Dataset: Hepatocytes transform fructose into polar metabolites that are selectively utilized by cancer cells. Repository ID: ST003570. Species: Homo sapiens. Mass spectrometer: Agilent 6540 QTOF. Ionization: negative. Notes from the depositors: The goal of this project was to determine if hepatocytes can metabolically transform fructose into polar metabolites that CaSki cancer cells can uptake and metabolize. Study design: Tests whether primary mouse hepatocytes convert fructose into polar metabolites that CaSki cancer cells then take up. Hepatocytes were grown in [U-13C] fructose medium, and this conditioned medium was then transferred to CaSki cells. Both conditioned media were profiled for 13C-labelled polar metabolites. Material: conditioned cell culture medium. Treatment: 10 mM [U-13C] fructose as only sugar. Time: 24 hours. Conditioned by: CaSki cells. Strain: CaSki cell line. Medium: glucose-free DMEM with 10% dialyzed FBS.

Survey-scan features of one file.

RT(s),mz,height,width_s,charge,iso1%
1178,196.941,2.2e3,114,-,-
1194,394.978,2.4e3,7,-,-
1206,194.992,2.1e3,256,-,-
1219,123.904,2.2e3,120,-,-
1239,123.997,2.0e3,18,-,-
1247,124.003,2.6e3,25,-,-
1247,348.886,2.0e3,25,-,-
1252,314.905,2.5e3,21,-,-
1254,296.911,2.5e3,38,-,-
1254,453.853,2.0e3,10,-,-
1258,336.902,2.3e3,18,-,-
1261,739.268,2.0e3,18,-,-
1267,123.999,2.7e3,5,-,-
1272,124.002,2.5e3,8,-,-
1274,293.183,2.1e3,5,-,-
1282,348.890,3.0e3,43,-,-
1301,401.372,4.2e3,18,-,-
